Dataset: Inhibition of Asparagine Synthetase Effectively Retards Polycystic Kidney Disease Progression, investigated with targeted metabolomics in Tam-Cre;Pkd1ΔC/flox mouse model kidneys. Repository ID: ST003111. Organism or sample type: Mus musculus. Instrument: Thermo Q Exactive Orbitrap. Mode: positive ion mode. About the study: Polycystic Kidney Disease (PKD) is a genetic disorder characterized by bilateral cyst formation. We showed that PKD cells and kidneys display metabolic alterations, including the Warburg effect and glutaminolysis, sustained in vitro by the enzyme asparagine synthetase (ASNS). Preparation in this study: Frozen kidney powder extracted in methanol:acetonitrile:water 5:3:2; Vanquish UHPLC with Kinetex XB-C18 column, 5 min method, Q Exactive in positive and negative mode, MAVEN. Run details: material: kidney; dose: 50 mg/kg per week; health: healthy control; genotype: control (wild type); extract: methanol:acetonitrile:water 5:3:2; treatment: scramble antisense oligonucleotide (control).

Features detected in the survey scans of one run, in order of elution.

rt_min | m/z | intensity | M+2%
1.94 | 145.122 | 5.8e5 | -
1.94 | 230.175 | 5.5e5 | -
1.94 | 111.519 | 4.5e5 | -
1.94 | 260.177 | 1.8e5 | -
1.94 | 252.157 | 1.5e5 | -
1.94 | 140.996 | 1.0e5 | -
1.94 | 112.967 | 9.8e4 | -
1.94 | 120.026 | 9.8e4 | -
1.94 | 108.518 | 9.2e4 | -
1.94 | 340.248 | 7.6e4 | -
1.94 | 113.528 | 7.4e4 | -
1.94 | 323.163 | 7.1e4 | -
1.94 | 92.504 | 6.8e4 | -
1.94 | 99.512 | 1.9e6 | -
1.94 | 318.279 | 1.4e6 | -
1.94 | 111.522 | 8.6e5 | -
1.94 | 184.986 | 8.1e5 | 41
1.94 | 109.522 | 5.2e5 | -
1.94 | 367.209 | 3.7e5 | -
1.94 | 130.522 | 2.2e5 | -
1.94 | 402.336 | 1.2e5 | -
1.94 | 215.128 | 1.2e5 | -
1.94 | 454.329 | 1.0e5 | -
1.94 | 416.175 | 9.2e4 | -
1.94 | 143.959 | 8.2e4 | -
1.94 | 419.167 | 8.0e4 | -
1.95 | 131.534 | 9.5e5 | -
1.95 | 139.988 | 5.0e5 | -
1.95 | 494.812 | 4.2e5 | -
1.95 | 327.217 | 2.6e5 | -
1.95 | 207.159 | 2.1e5 | -
1.95 | 211.169 | 1.9e5 | -
1.95 | 242.175 | 1.5e5 | -
1.95 | 512.822 | 1.3e5 | -
1.95 | 132.035 | 1.1e5 | -
1.95 | 492.816 | 9.6e4 | -
1.95 | 399.764 | 2.7e5 | -
1.95 | 313.285 | 2.6e5 | -
1.95 | 538.387 | 2.5e5 | -
1.95 | 307.217 | 1.9e5 | -
1.95 | 347.222 | 1.6e5 | -
1.95 | 283.190 | 6.9e4 | -
1.96 | 386.290 | 4.5e5 | -
1.96 | 99.014 | 4.1e5 | -
1.96 | 432.763 | 3.7e5 | -
1.96 | 242.121 | 3.6e5 | -
1.96 | 288.199 | 3.0e5 | -
1.96 | 407.756 | 3.0e5 | -
1.96 | 570.356 | 2.5e5 | -
1.96 | 366.264 | 9.8e4 | -
1.96 | 268.063 | 9.0e4 | -
1.96 | 179.064 | 8.1e4 | -
1.96 | 183.078 | 7.1e5 | -
1.96 | 342.264 | 6.2e5 | -
1.96 | 415.202 | 3.0e5 | -
1.96 | 528.274 | 2.3e5 | -
1.96 | 119.014 | 2.3e5 | -
1.96 | 349.237 | 1.6e5 | -
1.96 | 552.402 | 1.3e5 | -
1.96 | 143.107 | 1.1e5 | -
1.96 | 271.275 | 8.8e4 | -
1.96 | 205.060 | 8.1e4 | -
1.96 | 125.096 | 7.2e4 | -
1.97 | 302.215 | 4.5e5 | -
1.97 | 216.196 | 4.3e5 | -
1.97 | 240.232 | 2.3e5 | -
1.97 | 90.008 | 2.0e5 | -
1.97 | 544.340 | 1.7e5 | -
1.97 | 129.128 | 1.1e5 | -
1.97 | 361.201 | 7.2e4 | -
1.97 | 223.169 | 6.8e4 | -
1.97 | 290.269 | 1.5e6 | -
1.97 | 363.217 | 8.6e5 | -
1.97 | 424.260 | 3.4e5 | -
1.97 | 91.505 | 2.9e5 | -
1.97 | 200.164 | 2.6e5 | -
1.97 | 273.185 | 1.8e5 | -
1.97 | 316.285 | 1.4e5 | -
1.97 | 318.300 | 1.3e5 | -
1.97 | 508.340 | 1.2e5 | -
1.97 | 428.283 | 9.7e4 | -
1.97 | 416.264 | 9.2e4 | -
1.97 | 195.138 | 8.1e4 | -
1.97 | 445.265 | 8.1e4 | -
1.97 | 433.765 | 7.9e4 | -
1.97 | 131.035 | 6.6e4 | -
1.98 | 99.512 | 1.6e6 | -
1.98 | 348.326 | 3.7e5 | -
1.98 | 285.290 | 3.3e5 | -
1.98 | 367.269 | 2.0e5 | -
1.98 | 124.087 | 1.5e5 | -
1.98 | 328.142 | 1.5e5 | -
1.98 | 326.178 | 1.2e5 | -
1.98 | 165.991 | 1.0e5 | -
1.98 | 109.524 | 9.9e4 | -
1.98 | 450.270 | 8.9e4 | -
1.98 | 117.028 | 7.0e4 | -
1.98 | 186.222 | 1.1e6 | -
1.98 | 412.306 | 2.4e5 | -
1.98 | 389.251 | 2.2e5 | -
1.98 | 384.296 | 2.1e5 | -
1.98 | 420.764 | 2.1e5 | -
1.98 | 207.124 | 1.8e5 | -
1.98 | 415.232 | 1.6e5 | -
1.98 | 400.764 | 1.2e5 | -
1.98 | 181.122 | 7.4e4 | -
1.98 | 184.001 | 7.3e4 | -
1.98 | 180.175 | 7.1e4 | -
1.98 | 255.159 | 6.8e4 | -
1.98 | 533.326 | 6.7e4 | -
1.98 | 85.076 | 1.1e6 | -
1.98 | 405.285 | 6.5e5 | -
1.98 | 266.173 | 6.3e5 | -
1.98 | 272.258 | 5.1e5 | -
1.98 | 516.299 | 3.2e5 | -
1.98 | 113.071 | 2.3e5 | -
1.98 | 297.146 | 2.0e5 | -
1.98 | 410.290 | 1.8e5 | -
1.98 | 328.230 | 1.6e5 | -
1.98 | 152.016 | 1.6e5 | -
1.98 | 498.289 | 1.5e5 | -
1.98 | 115.050 | 1.4e5 | -
1.98 | 246.170 | 1.3e5 | -
1.98 | 198.185 | 1.0e5 | -
1.99 | 368.279 | 1.1e6 | -
1.99 | 427.267 | 1.0e6 | -
1.99 | 296.146 | 7.3e5 | -
1.99 | 387.274 | 7.1e5 | -
1.99 | 423.758 | 6.3e5 | -
1.99 | 518.322 | 5.4e5 | -
1.99 | 171.149 | 3.6e5 | -
1.99 | 422.311 | 2.7e5 | -
1.99 | 316.660 | 1.7e5 | -
1.99 | 135.081 | 1.6e5 | -
1.99 | 317.660 | 1.5e5 | -
1.99 | 392.280 | 1.3e5 | -
1.99 | 253.144 | 1.2e5 | -
1.99 | 566.290 | 1.2e5 | -
1.99 | 184.073 | 1.2e5 | -
1.99 | 369.264 | 1.1e5 | -
1.99 | 266.284 | 1.1e5 | -
1.99 | 377.228 | 1.0e5 | -
1.99 | 284.295 | 6.7e4 | -
1.99 | 546.356 | 1.0e6 | -
1.99 | 388.306 | 7.9e5 | -
1.99 | 151.112 | 3.3e5 | -
1.99 | 406.748 | 3.2e5 | -
1.99 | 415.261 | 3.1e5 | -
1.99 | 433.265 | 1.9e5 | -
1.99 | 232.100 | 1.7e5 | -
1.99 | 202.144 | 1.5e5 | -
1.99 | 302.106 | 1.3e5 | -
1.99 | 178.035 | 1.2e5 | -
1.99 | 209.013 | 9.9e4 | -
1.99 | 526.314 | 9.5e4 | -
1.99 | 509.380 | 9.1e4 | -
1.99 | 141.091 | 8.7e4 | -
1.99 | 224.988 | 7.0e4 | -
1.99 | 256.154 | 6.9e4 | -
2.00 | 199.130 | 1.4e5 | -
2.00 | 425.260 | 8.4e4 | -
2.00 | 346.310 | 5.6e5 | -
2.00 | 200.237 | 3.8e5 | -
2.00 | 304.230 | 2.1e5 | -
2.00 | 306.195 | 1.3e5 | -
2.00 | 444.764 | 1.3e5 | -
2.00 | 440.313 | 1.3e5 | -
2.00 | 315.178 | 1.2e5 | -
2.00 | 256.263 | 9.8e4 | -
2.00 | 293.196 | 9.3e4 | -
2.01 | 180.102 | 5.2e5 | -
2.01 | 508.376 | 3.6e5 | -
2.01 | 387.358 | 2.5e5 | -
2.01 | 162.076 | 8.1e4 | -
2.01 | 185.154 | 6.9e4 | -
2.01 | 280.263 | 4.6e5 | -
2.01 | 775.547 | 1.8e5 | -
2.01 | 572.371 | 1.1e5 | -
2.01 | 421.265 | 1.1e5 | -
2.01 | 212.237 | 1.0e5 | -
2.01 | 480.345 | 9.5e4 | -
2.01 | 175.090 | 9.3e4 | -
2.01 | 420.258 | 8.6e4 | -
2.01 | 391.243 | 8.3e4 | -
2.01 | 566.345 | 6.5e4 | -
2.02 | 423.289 | 7.0e5 | -
2.02 | 345.206 | 5.5e5 | -
2.02 | 459.488 | 4.2e5 | -
2.02 | 438.321 | 2.0e5 | -
2.02 | 812.544 | 1.4e5 | -
2.02 | 227.201 | 1.2e5 | -
2.02 | 436.766 | 1.1e5 | -
2.02 | 258.170 | 1.1e5 | -
2.02 | 757.622 | 9.8e4 | -
2.02 | 325.169 | 9.5e4 | -
2.02 | 431.756 | 9.2e4 | -
2.02 | 273.097 | 9.0e4 | -
2.02 | 411.758 | 8.7e4 | -
2.02 | 263.125 | 8.1e4 | -
2.02 | 692.559 | 6.5e4 | -
